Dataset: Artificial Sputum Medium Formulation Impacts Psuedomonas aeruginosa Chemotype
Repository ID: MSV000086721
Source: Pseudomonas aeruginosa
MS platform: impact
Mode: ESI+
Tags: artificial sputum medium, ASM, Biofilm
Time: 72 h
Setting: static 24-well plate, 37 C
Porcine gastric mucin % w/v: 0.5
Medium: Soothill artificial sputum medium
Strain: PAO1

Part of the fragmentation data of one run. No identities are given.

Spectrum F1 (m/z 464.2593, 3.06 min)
<peaks>
86.0967 -> 39
120.0798 -> 13
128.1065 -> 100
189.1229 -> 22
199.1800 -> 26
212.1276 -> 15
227.1747 -> 11
230.1388 -> 19
231.1343 -> 11
241.1897 -> 49
248.1508 -> 12
269.1859 -> 12
325.2130 -> 7
344.2172 -> 16
</peaks>

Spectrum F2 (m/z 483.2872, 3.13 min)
<peaks>
70.0662 -> 31
86.0977 -> 26
120.0799 -> 29
136.0753 -> 61
159.0901 -> 15
183.1480 -> 24
188.0693 -> 31
205.0963 -> 16
211.1414 -> 17
215.1379 -> 100
216.1430 -> 17
249.1591 -> 22
308.1971 -> 21
409.2414 -> 20
</peaks>

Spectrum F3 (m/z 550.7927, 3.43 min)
<peaks>
70.0663 -> 21
136.0753 -> 26
155.0821 -> 17
183.1494 -> 19
211.1440 -> 12
217.1325 -> 16
229.1542 -> 24
230.1122 -> 100
231.1136 -> 11
235.1439 -> 24
240.1690 -> 13
252.1337 -> 15
337.2217 -> 36
365.2196 -> 27
</peaks>

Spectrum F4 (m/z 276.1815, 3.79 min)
<peaks>
98.9758 -> 14
132.0454 -> 8
136.0614 -> 100
137.0646 -> 12
141.0759 -> 5
154.1283 -> 6
155.9745 -> 5
172.0761 -> 9
193.0608 -> 8
202.0831 -> 5
258.2089 -> 10
259.1506 -> 5
260.1667 -> 9
276.1809 -> 22
</peaks>

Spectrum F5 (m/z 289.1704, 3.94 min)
<peaks>
107.0751 -> 5
119.0354 -> 12
120.0414 -> 5
122.0576 -> 5
136.0616 -> 100
137.0657 -> 8
151.0908 -> 5
152.0559 -> 9
185.0801 -> 5
189.0745 -> 5
206.1534 -> 5
253.0780 -> 5
270.1650 -> 5
284.1674 -> 5
</peaks>

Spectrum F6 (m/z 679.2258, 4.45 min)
<peaks>
350.0988 -> 84
351.1027 -> 19
352.1145 -> 100
353.1184 -> 19
</peaks>

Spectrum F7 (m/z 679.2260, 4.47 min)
<peaks>
350.0987 -> 62
351.1022 -> 13
352.1141 -> 100
353.1180 -> 15
</peaks>

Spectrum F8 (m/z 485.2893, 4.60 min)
<peaks>
158.0814 -> 14
199.1477 -> 6
209.1318 -> 13
213.1629 -> 13
227.1407 -> 12
319.2412 -> 23
337.2514 -> 48
338.2562 -> 11
412.2834 -> 100
413.2859 -> 27
414.2909 -> 7
430.2950 -> 21
431.2970 -> 7
470.2885 -> 14
</peaks>

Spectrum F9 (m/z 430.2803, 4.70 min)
<peaks>
136.0621 -> 9
154.1246 -> 5
155.1082 -> 4
166.1221 -> 16
172.1329 -> 13
184.1322 -> 30
186.1482 -> 10
210.1488 -> 9
222.1470 -> 4
240.1587 -> 25
258.1699 -> 100
259.1733 -> 17
428.2595 -> 4
430.2806 -> 47
</peaks>

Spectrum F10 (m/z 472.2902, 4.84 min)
<peaks>
128.0705 -> 45
136.0641 -> 24
144.0660 -> 30
155.1062 -> 21
198.1482 -> 24
222.1452 -> 21
226.1416 -> 39
282.1725 -> 27
286.1652 -> 38
300.1801 -> 81
301.1851 -> 45
314.1974 -> 36
470.2793 -> 28
472.2893 -> 100
</peaks>

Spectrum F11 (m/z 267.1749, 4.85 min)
<peaks>
95.0879 -> 4
96.0802 -> 5
116.0735 -> 4
119.0345 -> 6
136.0615 -> 100
137.0609 -> 7
138.1073 -> 3
140.1428 -> 5
144.1019 -> 10
152.1441 -> 6
166.1143 -> 3
172.1160 -> 4
</peaks>

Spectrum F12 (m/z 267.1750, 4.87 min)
<peaks>
81.0687 -> 3
93.0688 -> 4
94.0708 -> 3
119.0347 -> 6
136.0609 -> 100
137.0644 -> 4
140.1426 -> 7
144.1045 -> 13
145.1082 -> 20
160.0835 -> 3
172.0753 -> 3
174.0801 -> 3
</peaks>

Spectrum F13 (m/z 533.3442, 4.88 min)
<peaks>
136.0588 -> 6
156.0105 -> 3
226.1775 -> 13
258.1688 -> 11
398.2897 -> 100
399.2930 -> 23
400.2959 -> 4
</peaks>

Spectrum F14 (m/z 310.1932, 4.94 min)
<peaks>
107.0838 -> 3
109.1040 -> 3
119.0364 -> 7
136.0610 -> 100
137.0646 -> 11
154.1215 -> 3
159.0680 -> 3
159.1170 -> 3
194.1516 -> 3
238.1789 -> 5
251.1852 -> 3
280.1924 -> 6
294.1867 -> 3
</peaks>

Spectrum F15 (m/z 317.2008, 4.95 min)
<peaks>
83.0492 -> 12
93.0689 -> 9
94.0647 -> 7
120.0690 -> 6
136.0617 -> 100
160.0707 -> 10
175.0701 -> 7
196.8966 -> 7
232.0989 -> 9
256.9611 -> 10
277.1412 -> 8
284.1629 -> 15
297.1787 -> 8
299.6945 -> 7
</peaks>

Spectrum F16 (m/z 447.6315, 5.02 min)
<peaks>
136.0615 -> 12
268.0964 -> 67
269.0996 -> 11
280.0652 -> 15
298.0750 -> 16
305.0804 -> 100
306.0839 -> 8
307.0776 -> 4
314.0854 -> 56
315.0893 -> 9
316.0853 -> 5
324.0540 -> 7
342.0669 -> 5
</peaks>

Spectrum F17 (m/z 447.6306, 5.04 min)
<peaks>
136.0614 -> 10
152.0569 -> 5
268.0966 -> 71
269.0986 -> 11
280.0644 -> 20
281.0656 -> 4
298.0755 -> 13
305.0806 -> 100
306.0832 -> 5
314.0852 -> 62
315.0889 -> 7
316.0844 -> 7
324.0551 -> 5
342.0637 -> 6
</peaks>

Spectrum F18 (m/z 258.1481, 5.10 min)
<peaks>
98.9756 -> 48
158.0602 -> 44
159.0672 -> 32
162.0533 -> 13
172.0756 -> 30
174.0546 -> 12
175.0623 -> 29
183.0661 -> 14
184.0762 -> 46
185.0824 -> 20
198.0904 -> 100
199.0943 -> 12
212.1063 -> 25
258.1474 -> 91
</peaks>

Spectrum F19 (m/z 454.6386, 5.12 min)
<peaks>
210.1489 -> 8
268.0965 -> 100
269.1008 -> 14
280.0631 -> 10
298.0754 -> 13
308.1021 -> 6
311.1075 -> 11
312.0887 -> 96
313.0871 -> 8
321.0945 -> 69
322.1011 -> 12
356.0806 -> 26
398.0921 -> 38
416.1059 -> 9
</peaks>

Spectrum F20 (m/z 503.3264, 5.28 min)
<peaks>
244.1684 -> 100
245.1719 -> 17
260.1634 -> 80
261.1665 -> 14
</peaks>

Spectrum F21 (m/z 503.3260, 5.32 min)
<peaks>
242.1531 -> 5
244.1685 -> 100
245.1718 -> 18
260.1634 -> 78
261.1668 -> 15
</peaks>

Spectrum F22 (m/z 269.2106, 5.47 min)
<peaks>
95.0867 -> 8
153.0881 -> 7
159.0665 -> 54
160.0698 -> 15
170.0593 -> 6
172.0755 -> 37
182.0962 -> 22
183.0714 -> 9
184.0742 -> 51
185.0797 -> 16
186.0896 -> 11
198.0907 -> 100
199.0982 -> 86
200.1034 -> 22
</peaks>

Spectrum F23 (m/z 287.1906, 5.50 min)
<peaks>
95.0870 -> 13
122.0713 -> 7
136.0617 -> 100
159.0695 -> 44
164.1202 -> 10
172.0748 -> 13
175.0145 -> 8
175.0623 -> 10
192.1730 -> 8
202.0848 -> 8
268.0960 -> 58
269.0981 -> 8
270.1848 -> 56
271.1870 -> 10
</peaks>

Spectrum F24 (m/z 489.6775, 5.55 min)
<peaks>
268.0956 -> 22
269.0999 -> 4
280.0636 -> 4
305.0806 -> 13
314.0850 -> 11
319.0953 -> 28
328.1010 -> 24
329.1043 -> 3
333.1110 -> 100
334.1142 -> 11
342.1162 -> 54
343.1196 -> 6
370.0963 -> 4
489.6770 -> 12
</peaks>

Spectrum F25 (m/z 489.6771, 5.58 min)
<peaks>
268.0963 -> 22
269.0988 -> 3
280.0643 -> 5
298.0757 -> 4
305.0801 -> 14
314.0853 -> 10
319.0951 -> 30
328.1003 -> 24
333.1109 -> 100
334.1135 -> 9
342.1163 -> 51
343.1184 -> 4
370.0950 -> 5
489.6763 -> 10
</peaks>

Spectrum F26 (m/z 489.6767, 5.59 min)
<peaks>
268.0952 -> 24
269.0991 -> 3
280.0636 -> 3
298.0746 -> 4
305.0797 -> 16
314.0854 -> 13
319.0950 -> 36
328.1004 -> 26
333.1107 -> 100
334.1136 -> 10
342.1161 -> 57
343.1182 -> 5
370.0951 -> 6
489.6765 -> 10
</peaks>

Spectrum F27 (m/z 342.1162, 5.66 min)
<peaks>
83.0846 -> 9
86.0976 -> 5
97.1033 -> 6
131.0827 -> 5
184.0737 -> 7
184.2054 -> 8
186.2201 -> 44
200.1999 -> 18
202.2189 -> 9
212.1076 -> 5
268.0969 -> 12
298.1077 -> 17
305.2101 -> 4
340.3571 -> 100
</peaks>

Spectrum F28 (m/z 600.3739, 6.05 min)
<peaks>
125.0944 -> 4
166.1238 -> 5
184.1331 -> 6
210.1478 -> 7
222.1482 -> 19
240.1585 -> 70
241.1625 -> 8
258.1693 -> 16
412.2701 -> 7
428.2646 -> 60
429.2638 -> 18
430.2793 -> 4
466.3521 -> 5
600.3751 -> 100
</peaks>

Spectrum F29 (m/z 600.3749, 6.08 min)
<peaks>
133.0856 -> 7
177.1127 -> 7
184.0771 -> 7
184.1328 -> 11
222.1483 -> 23
240.1597 -> 85
241.1606 -> 24
258.1696 -> 20
412.2689 -> 12
428.2644 -> 86
429.2703 -> 21
430.2729 -> 9
466.3557 -> 7
600.3737 -> 100
</peaks>

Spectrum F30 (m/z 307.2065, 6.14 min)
<peaks>
91.0645 -> 5
120.0834 -> 5
135.0885 -> 7
136.0615 -> 100
137.0595 -> 9
142.0878 -> 6
147.1177 -> 5
149.0938 -> 6
152.1442 -> 5
158.0659 -> 6
176.0659 -> 7
195.0262 -> 15
196.0349 -> 10
206.1472 -> 7
</peaks>

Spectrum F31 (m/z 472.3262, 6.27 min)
<peaks>
166.1235 -> 11
184.1308 -> 17
186.1456 -> 18
194.1528 -> 10
212.1652 -> 13
214.1796 -> 14
226.1782 -> 12
240.1568 -> 12
258.1702 -> 71
272.1877 -> 16
286.2007 -> 29
300.2157 -> 58
412.3223 -> 22
472.3269 -> 100
</peaks>

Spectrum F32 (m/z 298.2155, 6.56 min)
<peaks>
158.0603 -> 2
158.1900 -> 1
159.0675 -> 43
160.0718 -> 7
169.0838 -> 1
172.0748 -> 30
173.0813 -> 8
184.0746 -> 13
185.0808 -> 16
186.0871 -> 10
198.0899 -> 2
199.0974 -> 2
200.1053 -> 2
298.2159 -> 100
</peaks>

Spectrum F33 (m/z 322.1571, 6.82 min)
<peaks>
116.0731 -> 13
136.0607 -> 11
159.0674 -> 31
184.2056 -> 28
193.0296 -> 88
194.0305 -> 20
195.0279 -> 25
196.0150 -> 24
206.0351 -> 21
220.0524 -> 13
221.0588 -> 10
264.2677 -> 14
304.1440 -> 16
322.1560 -> 100
</peaks>

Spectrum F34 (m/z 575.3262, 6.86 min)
<peaks>
124.0874 -> 8
176.1429 -> 16
184.0728 -> 4
186.0324 -> 8
192.1380 -> 6
256.0987 -> 100
257.1041 -> 18
260.1618 -> 8
279.2332 -> 12
318.2067 -> 3
324.1273 -> 4
361.1703 -> 10
372.2901 -> 4
452.2465 -> 4
</peaks>

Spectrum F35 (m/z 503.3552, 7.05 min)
<peaks>
72.0834 -> 1
91.0549 -> 2
104.0716 -> 1
185.0142 -> 1
242.1521 -> 1
244.1664 -> 1
385.1921 -> 1
410.3039 -> 3
411.3092 -> 1
483.3028 -> 2
484.3107 -> 1
485.3065 -> 1
501.3271 -> 1
503.3557 -> 100
</peaks>

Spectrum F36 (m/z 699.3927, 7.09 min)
<peaks>
124.9987 -> 2
169.0504 -> 2
184.0723 -> 48
211.1295 -> 7
315.1039 -> 26
316.1074 -> 2
407.2771 -> 30
408.2814 -> 7
409.2831 -> 3
503.2475 -> 10
504.2498 -> 2
553.3373 -> 13
554.3378 -> 3
699.3942 -> 100
</peaks>

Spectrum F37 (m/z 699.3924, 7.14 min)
<peaks>
184.0722 -> 56
211.1294 -> 5
315.1057 -> 18
316.1092 -> 3
333.1153 -> 6
407.2773 -> 24
408.2816 -> 7
503.2473 -> 9
504.2492 -> 3
553.3369 -> 8
554.3409 -> 4
639.4114 -> 3
697.4143 -> 3
699.3934 -> 100
</peaks>

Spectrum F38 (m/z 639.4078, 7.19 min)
<peaks>
86.0964 -> 1
133.0621 -> 1
136.0642 -> 1
171.1384 -> 1
184.0722 -> 11
185.0757 -> 1
231.1016 -> 1
258.1695 -> 1
326.3813 -> 1
506.2768 -> 1
639.4077 -> 100
</peaks>

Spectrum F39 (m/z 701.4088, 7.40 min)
<peaks>
184.0722 -> 69
185.0769 -> 3
211.1295 -> 3
315.1046 -> 21
333.1152 -> 3
409.2919 -> 22
410.2968 -> 4
503.2458 -> 8
504.2527 -> 2
531.2780 -> 3
555.3507 -> 10
556.3557 -> 4
701.4085 -> 100
</peaks>

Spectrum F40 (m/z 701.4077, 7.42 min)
<peaks>
184.0723 -> 66
185.0756 -> 2
211.1295 -> 5
315.1046 -> 27
316.1095 -> 3
333.1144 -> 3
409.2921 -> 26
410.2954 -> 6
503.2467 -> 9
504.2514 -> 2
531.2785 -> 3
555.3503 -> 10
556.3533 -> 3
701.4077 -> 100
</peaks>

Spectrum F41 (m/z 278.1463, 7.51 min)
<peaks>
145.0529 -> 4
149.0253 -> 4
159.0678 -> 100
173.0847 -> 13
189.1154 -> 5
193.0954 -> 3
207.1140 -> 21
219.1166 -> 3
227.1123 -> 3
228.1199 -> 8
241.1087 -> 10
242.1355 -> 8
264.1297 -> 4
278.1473 -> 6
</peaks>

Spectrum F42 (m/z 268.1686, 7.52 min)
<peaks>
145.0524 -> 11
158.0597 -> 11
159.0666 -> 56
172.0747 -> 9
183.0686 -> 38
184.0726 -> 25
185.0818 -> 8
196.0748 -> 22
197.0823 -> 8
198.0896 -> 9
210.0910 -> 71
211.0969 -> 26
212.1044 -> 11
268.1684 -> 100
</peaks>

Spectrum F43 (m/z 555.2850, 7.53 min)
<peaks>
184.0744 -> 1
190.1217 -> 1
240.1599 -> 2
258.1660 -> 2
260.1645 -> 4
261.1656 -> 1
294.1511 -> 2
328.1550 -> 2
345.1602 -> 14
346.1631 -> 4
347.1683 -> 2
384.2772 -> 3
441.2554 -> 4
555.2842 -> 100
</peaks>

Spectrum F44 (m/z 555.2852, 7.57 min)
<peaks>
86.0982 -> 1
184.0724 -> 1
242.1194 -> 1
244.1702 -> 1
260.1629 -> 3
261.1695 -> 1
294.1465 -> 2
345.1591 -> 12
346.1668 -> 2
384.2717 -> 1
441.2554 -> 2
483.2661 -> 2
553.3366 -> 1
555.2842 -> 100
</peaks>

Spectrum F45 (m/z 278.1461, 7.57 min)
<peaks>
149.0249 -> 8
159.0670 -> 100
160.0719 -> 8
163.0977 -> 5
173.0833 -> 13
178.0755 -> 6
179.0842 -> 6
188.0702 -> 5
207.1147 -> 13
214.1234 -> 9
219.1143 -> 6
242.1349 -> 7
264.1315 -> 6
278.1435 -> 11
</peaks>

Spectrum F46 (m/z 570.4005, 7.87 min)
<peaks>
141.1254 -> 7
166.1218 -> 10
172.1355 -> 6
184.1295 -> 12
222.1486 -> 50
240.1589 -> 70
241.1662 -> 15
258.1703 -> 32
260.1644 -> 25
264.2673 -> 7
276.1598 -> 7
398.2907 -> 63
399.2965 -> 28
570.4002 -> 100
</peaks>

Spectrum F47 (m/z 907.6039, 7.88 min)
<peaks>
184.0724 -> 100
185.0766 -> 8
577.5109 -> 3
848.5286 -> 4
907.6009 -> 48
</peaks>

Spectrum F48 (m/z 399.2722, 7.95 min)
<peaks>
136.0610 -> 7
139.0735 -> 3
159.0705 -> 8
175.0668 -> 3
211.0874 -> 2
242.1530 -> 17
243.1576 -> 3
260.1642 -> 8
303.2755 -> 2
315.2492 -> 2
334.1839 -> 2
379.2101 -> 2
397.4624 -> 3
399.2711 -> 100
</peaks>

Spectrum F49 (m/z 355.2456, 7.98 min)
<peaks>
81.0694 -> 8
109.0991 -> 11
121.1011 -> 4
147.0810 -> 4
148.0605 -> 4
149.0563 -> 5
165.0899 -> 5
173.1250 -> 5
186.1493 -> 4
240.0928 -> 5
263.2385 -> 5
280.2796 -> 4
296.2950 -> 4
355.2462 -> 100
</peaks>

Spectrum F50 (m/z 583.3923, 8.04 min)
<peaks>
128.1209 -> 2
129.0957 -> 2
189.1184 -> 2
198.1866 -> 2
260.1642 -> 19
261.1727 -> 2
282.2838 -> 2
286.1763 -> 2
298.2145 -> 2
346.1711 -> 2
526.8844 -> 2
535.2563 -> 2
581.3028 -> 12
583.3924 -> 100
</peaks>

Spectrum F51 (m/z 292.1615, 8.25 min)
<peaks>
159.0674 -> 100
163.0989 -> 7
165.0674 -> 4
173.0827 -> 11
189.1132 -> 3
221.1297 -> 7
235.1479 -> 3
241.1284 -> 4
242.1354 -> 4
242.1519 -> 5
255.1257 -> 6
256.1510 -> 8
278.1473 -> 6
292.1613 -> 17
</peaks>

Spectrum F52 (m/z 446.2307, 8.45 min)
<peaks>
171.1369 -> 100
172.1418 -> 6
307.0800 -> 7
334.1040 -> 5
335.1118 -> 14
336.1167 -> 5
446.2302 -> 58
</peaks>

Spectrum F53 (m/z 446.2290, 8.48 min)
<peaks>
147.1152 -> 2
171.1369 -> 71
172.1413 -> 8
260.1622 -> 3
297.1773 -> 2
307.0812 -> 10
308.0910 -> 3
320.0976 -> 4
321.0925 -> 3
334.1063 -> 9
335.1120 -> 33
336.1126 -> 5
418.2005 -> 4
446.2291 -> 100
</peaks>

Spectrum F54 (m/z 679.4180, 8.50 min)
<peaks>
124.9982 -> 1
171.1392 -> 1
184.0720 -> 24
185.0763 -> 1
325.2107 -> 1
401.2319 -> 1
677.4064 -> 3
677.4747 -> 1
679.4181 -> 100
</peaks>

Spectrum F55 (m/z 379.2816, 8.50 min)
<peaks>
123.0436 -> 26
142.9340 -> 27
147.0791 -> 23
157.0960 -> 22
172.0722 -> 35
212.0814 -> 28
232.0753 -> 50
242.1586 -> 21
301.1463 -> 21
319.1967 -> 38
345.1627 -> 22
362.3235 -> 21
377.3147 -> 23
379.2816 -> 100
</peaks>

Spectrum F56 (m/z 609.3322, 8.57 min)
<peaks>
171.1387 -> 1
184.0729 -> 3
242.1209 -> 1
260.1677 -> 1
264.2687 -> 1
274.1642 -> 1
345.1589 -> 8
346.1619 -> 2
348.1948 -> 1
525.8991 -> 1
529.8945 -> 1
537.3114 -> 1
607.4072 -> 1
609.3316 -> 100
</peaks>

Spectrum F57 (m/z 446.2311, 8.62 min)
<peaks>
255.0980 -> 3
260.1646 -> 3
266.1301 -> 4
284.1436 -> 3
286.1537 -> 3
291.1577 -> 4
307.0778 -> 13
320.0891 -> 5
334.1039 -> 10
335.1106 -> 17
336.1130 -> 5
418.2047 -> 7
444.3063 -> 4
446.2307 -> 100
</peaks>

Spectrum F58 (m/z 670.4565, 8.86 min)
<peaks>
117.0920 -> 2
155.1124 -> 3
184.0720 -> 2
217.0368 -> 2
258.1700 -> 2
262.1273 -> 2
264.2675 -> 4
284.1638 -> 2
288.1924 -> 3
331.2132 -> 3
361.2124 -> 2
388.2495 -> 2
389.2422 -> 3
670.4561 -> 100
</peaks>

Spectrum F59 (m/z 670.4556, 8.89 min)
<peaks>
123.0404 -> 4
146.9818 -> 4
157.1212 -> 4
184.0714 -> 10
211.0892 -> 3
258.1682 -> 4
261.1839 -> 3
264.2688 -> 3
330.1911 -> 5
448.2943 -> 3
489.3618 -> 4
613.3527 -> 6
668.5876 -> 3
670.4556 -> 100
</peaks>

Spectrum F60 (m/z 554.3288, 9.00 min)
<peaks>
252.2659 -> 6
260.1656 -> 13
264.2682 -> 46
265.2721 -> 17
273.1113 -> 5
276.1643 -> 5
278.2812 -> 6
296.1080 -> 5
301.2108 -> 26
313.1110 -> 39
314.1166 -> 100
315.1203 -> 23
316.1180 -> 7
554.3278 -> 40
</peaks>

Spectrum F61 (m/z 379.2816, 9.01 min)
<peaks>
92.0510 -> 8
95.0847 -> 6
107.0865 -> 6
121.1044 -> 6
123.0411 -> 11
136.0651 -> 11
165.0863 -> 7
194.0883 -> 6
198.0895 -> 6
209.0839 -> 7
229.1935 -> 6
272.2025 -> 9
350.3133 -> 6
379.2817 -> 100
</peaks>

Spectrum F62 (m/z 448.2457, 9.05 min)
<peaks>
104.0730 -> 3
137.1306 -> 2
138.0613 -> 2
182.1912 -> 2
184.0752 -> 6
200.1152 -> 2
211.0922 -> 2
287.1448 -> 3
289.1734 -> 2
293.1331 -> 2
306.1808 -> 5
309.2047 -> 2
332.1694 -> 2
448.2452 -> 100
</peaks>

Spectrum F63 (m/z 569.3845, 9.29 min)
<peaks>
258.1448 -> 13
260.1635 -> 100
261.1680 -> 25
277.1762 -> 68
278.1828 -> 17
279.1911 -> 68
286.1814 -> 13
312.1792 -> 24
313.1805 -> 15
327.1611 -> 20
329.1753 -> 49
330.1777 -> 17
567.3754 -> 20
569.3875 -> 38
</peaks>

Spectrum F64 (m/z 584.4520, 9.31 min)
<peaks>
244.1527 -> 62
258.1460 -> 28
258.1687 -> 82
259.1732 -> 27
260.1625 -> 26
264.2714 -> 35
268.0981 -> 53
269.1012 -> 27
288.1959 -> 39
394.3345 -> 22
412.3437 -> 38
426.3543 -> 25
525.8948 -> 44
584.4539 -> 100
</peaks>

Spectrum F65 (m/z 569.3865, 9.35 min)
<peaks>
242.1529 -> 13
260.1635 -> 100
261.1695 -> 30
264.2696 -> 22
277.1762 -> 78
279.1926 -> 78
286.1838 -> 12
288.1977 -> 16
312.1855 -> 25
327.1595 -> 26
328.1688 -> 16
329.1700 -> 30
567.3682 -> 26
569.3864 -> 30
</peaks>

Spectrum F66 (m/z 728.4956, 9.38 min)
<peaks>
87.0465 -> 4
164.0079 -> 4
184.0724 -> 23
339.2933 -> 6
544.5081 -> 4
589.5221 -> 19
590.5229 -> 8
591.5381 -> 8
592.5431 -> 5
668.4957 -> 4
671.4598 -> 4
685.4302 -> 7
726.5210 -> 4
728.4981 -> 100
</peaks>

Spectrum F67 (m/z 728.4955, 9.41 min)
<peaks>
69.0713 -> 4
149.1349 -> 6
184.0725 -> 36
195.0039 -> 4
300.1192 -> 4
362.1277 -> 4
573.4927 -> 4
589.5221 -> 13
590.5242 -> 9
591.5367 -> 14
668.4996 -> 5
685.4385 -> 7
686.4430 -> 6
728.4968 -> 100
</peaks>

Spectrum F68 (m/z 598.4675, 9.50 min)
<peaks>
166.1233 -> 7
168.1361 -> 5
172.1326 -> 8
184.1320 -> 13
186.1472 -> 6
240.1579 -> 14
258.1688 -> 82
259.1727 -> 9
340.3206 -> 6
352.3204 -> 14
408.3467 -> 7
426.3570 -> 42
427.3587 -> 12
598.4667 -> 100
</peaks>

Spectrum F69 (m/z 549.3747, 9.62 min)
<peaks>
165.0510 -> 10
211.0861 -> 8
264.2695 -> 50
265.2705 -> 9
268.1701 -> 16
270.1843 -> 18
271.1888 -> 9
272.1998 -> 11
278.2829 -> 9
307.1883 -> 18
407.2772 -> 36
408.2826 -> 13
547.3795 -> 15
549.3777 -> 100
</peaks>

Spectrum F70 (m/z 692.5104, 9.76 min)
<peaks>
172.1322 -> 6
184.1301 -> 4
204.1367 -> 8
222.1475 -> 22
240.1586 -> 71
241.1625 -> 11
258.1710 -> 18
412.2709 -> 6
413.2776 -> 3
520.3994 -> 64
521.4030 -> 19
549.4897 -> 7
551.5038 -> 7
692.5107 -> 100
</peaks>

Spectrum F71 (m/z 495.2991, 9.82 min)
<peaks>
97.0984 -> 3
139.0751 -> 3
184.0735 -> 3
240.1382 -> 9
244.1715 -> 4
260.1652 -> 4
272.1840 -> 3
346.8257 -> 3
363.2108 -> 3
441.2146 -> 5
442.2205 -> 3
478.4038 -> 5
479.4095 -> 4
495.3001 -> 100
</peaks>

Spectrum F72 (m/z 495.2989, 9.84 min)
<peaks>
181.0462 -> 3
240.1398 -> 3
241.1426 -> 3
244.1654 -> 4
256.1684 -> 3
260.1688 -> 3
261.1682 -> 3
292.2059 -> 2
435.2061 -> 3
441.2183 -> 3
478.4115 -> 4
480.3893 -> 4
493.3901 -> 2
495.2989 -> 100
</peaks>

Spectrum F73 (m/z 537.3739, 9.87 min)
<peaks>
258.1481 -> 20
260.1642 -> 64
264.2677 -> 47
265.2715 -> 13
282.2772 -> 34
349.2357 -> 23
353.2276 -> 14
363.1721 -> 12
377.2653 -> 11
441.2203 -> 10
495.2979 -> 15
497.2793 -> 46
498.2857 -> 15
537.3761 -> 100
</peaks>

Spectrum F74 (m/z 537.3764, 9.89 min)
<peaks>
244.1694 -> 14
258.1472 -> 11
260.1641 -> 86
264.2673 -> 53
265.2705 -> 10
282.2777 -> 34
284.1649 -> 15
349.2343 -> 22
363.1696 -> 13
377.2651 -> 18
381.2596 -> 12
497.2783 -> 61
498.2820 -> 16
537.3770 -> 100
</peaks>

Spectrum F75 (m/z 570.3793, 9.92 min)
<peaks>
159.0669 -> 18
175.0610 -> 24
176.0664 -> 4
188.0693 -> 4
189.0772 -> 4
217.1100 -> 4
242.1525 -> 13
248.1283 -> 6
260.1631 -> 100
261.1653 -> 20
288.1936 -> 8
425.2913 -> 7
426.2952 -> 4
568.4373 -> 5
</peaks>

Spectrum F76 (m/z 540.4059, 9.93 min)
<peaks>
244.1684 -> 17
258.1483 -> 18
260.1631 -> 100
261.1667 -> 13
264.2673 -> 21
265.2712 -> 8
276.1572 -> 12
282.2790 -> 5
284.1612 -> 6
286.1752 -> 6
497.2773 -> 14
498.2798 -> 10
538.3785 -> 6
538.4231 -> 19
</peaks>

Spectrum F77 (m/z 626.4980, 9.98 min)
<peaks>
102.0547 -> 9
233.1877 -> 15
286.1999 -> 24
287.2048 -> 3
308.2572 -> 100
309.2616 -> 17
352.3203 -> 3
377.2784 -> 38
378.2814 -> 7
426.3588 -> 9
427.3589 -> 5
525.8936 -> 6
626.5000 -> 25
</peaks>

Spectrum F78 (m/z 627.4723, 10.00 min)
<peaks>
102.0545 -> 6
233.1884 -> 13
286.1993 -> 18
308.2570 -> 100
309.2611 -> 19
334.2384 -> 4
377.2789 -> 37
378.2834 -> 9
426.3569 -> 10
427.3594 -> 5
525.8948 -> 4
526.9034 -> 3
627.4742 -> 27
</peaks>

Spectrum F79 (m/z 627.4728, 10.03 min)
<peaks>
233.1884 -> 14
258.1687 -> 13
286.2032 -> 6
308.2566 -> 100
309.2617 -> 22
334.2371 -> 3
377.2794 -> 38
378.2813 -> 11
426.3547 -> 4
454.3884 -> 8
525.8979 -> 7
627.4726 -> 33
</peaks>

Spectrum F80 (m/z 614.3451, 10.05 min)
<peaks>
284.0908 -> 3
312.1224 -> 100
313.1253 -> 18
314.1288 -> 5
334.1046 -> 23
335.1074 -> 5
614.3464 -> 21
</peaks>

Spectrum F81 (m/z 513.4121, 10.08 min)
<peaks>
123.0420 -> 1
188.0720 -> 1
244.1706 -> 1
258.1477 -> 11
259.1515 -> 2
260.1635 -> 1
274.1488 -> 1
276.1592 -> 3
286.1834 -> 1
307.1086 -> 1
363.1747 -> 1
480.3755 -> 1
511.3969 -> 4
513.4125 -> 100
</peaks>

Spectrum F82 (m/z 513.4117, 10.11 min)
<peaks>
255.1174 -> 1
258.1471 -> 14
259.1532 -> 2
260.1637 -> 1
276.1594 -> 4
307.1107 -> 1
363.1691 -> 2
419.2331 -> 1
422.4704 -> 2
468.3872 -> 2
480.3852 -> 1
511.3964 -> 14
511.4803 -> 1
513.4117 -> 100
</peaks>

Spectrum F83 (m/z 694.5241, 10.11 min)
<peaks>
184.1330 -> 4
186.1476 -> 3
194.1525 -> 5
210.1472 -> 3
222.1479 -> 17
240.1582 -> 76
241.1619 -> 10
258.1688 -> 11
412.2708 -> 7
522.4152 -> 53
523.4183 -> 15
524.4245 -> 3
692.4648 -> 6
694.5248 -> 100
</peaks>

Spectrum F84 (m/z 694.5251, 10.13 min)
<peaks>
184.1342 -> 4
194.1527 -> 4
210.1496 -> 3
222.1485 -> 18
240.1586 -> 62
241.1629 -> 10
258.1695 -> 11
412.2683 -> 5
430.2833 -> 3
522.4157 -> 52
523.4206 -> 17
524.4237 -> 4
692.4674 -> 9
694.5261 -> 100
</peaks>

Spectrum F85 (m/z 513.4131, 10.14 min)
<peaks>
244.1686 -> 1
256.1331 -> 1
258.1483 -> 17
259.1512 -> 2
274.1411 -> 2
276.1608 -> 4
307.1139 -> 2
323.2957 -> 1
363.1722 -> 2
419.2339 -> 2
469.3838 -> 1
480.3811 -> 1
511.3993 -> 5
513.4128 -> 100
</peaks>

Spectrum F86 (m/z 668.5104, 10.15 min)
<peaks>
222.1481 -> 14
240.1589 -> 46
258.1689 -> 12
264.2670 -> 19
294.1329 -> 16
336.2261 -> 7
354.2332 -> 11
478.3216 -> 7
496.4047 -> 14
524.3638 -> 12
650.5010 -> 7
666.4632 -> 100
666.5474 -> 10
668.5085 -> 32
</peaks>

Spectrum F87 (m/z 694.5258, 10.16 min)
<peaks>
172.1340 -> 6
184.1320 -> 6
204.1397 -> 4
222.1486 -> 14
240.1588 -> 64
241.1618 -> 10
258.1701 -> 14
259.1742 -> 3
412.2701 -> 7
522.4156 -> 61
523.4194 -> 20
524.4246 -> 3
692.4678 -> 9
694.5255 -> 100
</peaks>

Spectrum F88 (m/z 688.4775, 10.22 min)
<peaks>
244.1353 -> 2
251.0915 -> 8
252.0984 -> 3
262.1483 -> 2
272.1313 -> 3
290.1364 -> 4
308.1486 -> 7
516.3326 -> 6
517.3385 -> 4
576.3530 -> 8
628.4564 -> 12
629.4633 -> 6
686.4585 -> 12
688.4753 -> 100
</peaks>

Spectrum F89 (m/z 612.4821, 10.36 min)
<peaks>
166.1218 -> 6
186.1471 -> 6
199.1501 -> 6
239.0550 -> 8
240.1586 -> 7
264.2677 -> 7
272.1862 -> 22
273.1882 -> 6
312.1219 -> 100
334.1048 -> 95
426.3571 -> 21
529.8866 -> 15
531.8849 -> 6
612.4838 -> 12
</peaks>

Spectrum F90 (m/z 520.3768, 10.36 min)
<peaks>
183.0693 -> 7
184.0728 -> 8
197.0851 -> 5
240.1373 -> 100
241.1423 -> 15
242.1519 -> 10
258.1486 -> 45
259.1500 -> 10
260.1631 -> 24
261.1697 -> 4
268.1700 -> 17
407.2376 -> 3
518.4322 -> 4
520.3741 -> 5
</peaks>

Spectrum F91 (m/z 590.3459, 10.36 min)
<peaks>
116.0698 -> 4
175.0632 -> 8
258.1497 -> 4
264.2689 -> 5
284.0919 -> 6
288.1947 -> 4
310.3054 -> 7
312.1219 -> 100
312.1934 -> 5
313.1248 -> 19
334.1042 -> 54
335.1067 -> 13
529.8895 -> 5
590.3435 -> 19
</peaks>
